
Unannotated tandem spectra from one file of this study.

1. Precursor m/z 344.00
73.0000 100
218.0000 32
192.0000 21
100.0000 18
91.0000 14
75.0000 13
147.0000 13
74.0000 9
219.0000 6
133.0000 4
117.0000 4
130.0000 4
193.0000 4
101.0000 4

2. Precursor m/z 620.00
73.0000 100
200.0000 45
156.0000 44
75.0000 33
98.0000 19
89.0000 15
230.0000 9
160.0000 8
201.0000 8
77.0000 7
129.0000 7
191.0000 6
218.0000 6
157.0000 6

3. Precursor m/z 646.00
73.0000 100
223.0000 45
267.0000 41
193.0000 33
75.0000 17
91.0000 11
224.0000 11
74.0000 11
126.0000 10
268.0000 10
282.0000 10
87.0000 9
151.0000 8
135.0000 8

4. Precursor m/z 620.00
98.0000 100
75.0000 67
188.0000 40
193.0000 21
129.0000 16
244.0000 10
76.0000 9
172.0000 9
70.0000 7
99.0000 7
126.0000 6
156.0000 6
89.0000 6
91.0000 6

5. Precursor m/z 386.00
73.0000 100
103.0000 26
147.0000 22
217.0000 12
117.0000 10
75.0000 9
74.0000 9
133.0000 6
91.0000 5
89.0000 5
83.0000 4
189.0000 4
159.0000 4
231.0000 3

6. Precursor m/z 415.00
73.0000 100
117.0000 48
75.0000 21
147.0000 14
74.0000 8
133.0000 7
190.0000 6
335.0000 5
118.0000 5
149.0000 4
72.0000 4
262.0000 4
98.0000 3
173.0000 3

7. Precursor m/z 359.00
73.0000 100
103.0000 46
217.0000 18
147.0000 16
74.0000 8
133.0000 6
307.0000 6
89.0000 5
160.0000 5
189.0000 4
104.0000 4
117.0000 4
218.0000 4
129.0000 4

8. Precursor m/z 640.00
117.0000 100
75.0000 82
73.0000 44
129.0000 36
91.0000 33
132.0000 31
257.0000 23
131.0000 15
145.0000 14
77.0000 12
133.0000 11
118.0000 10
85.0000 7
211.0000 6

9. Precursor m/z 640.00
103.0000 100
75.0000 84
217.0000 51
73.0000 30
147.0000 29
71.0000 21
226.0000 18
307.0000 17
129.0000 17
189.0000 14
79.0000 13
85.0000 13
70.0000 11
89.0000 11

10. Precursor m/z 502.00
73.0000 100
98.0000 43
288.0000 38
75.0000 24
289.0000 10
74.0000 9
82.0000 9
147.0000 9
170.0000 5
156.0000 4
290.0000 4
99.0000 4
89.0000 3
70.0000 3

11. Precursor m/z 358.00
96.0000 100
73.0000 30
83.0000 29
82.0000 27
110.0000 22
138.0000 19
94.0000 18
80.0000 18
81.0000 17
108.0000 17
75.0000 16
97.0000 14
103.0000 14
79.0000 13

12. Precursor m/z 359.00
73.0000 100
103.0000 32
147.0000 15
75.0000 13
217.0000 13
116.0000 11
74.0000 10
133.0000 6
117.0000 6
132.0000 5
89.0000 5
100.0000 5
189.0000 4
307.0000 4
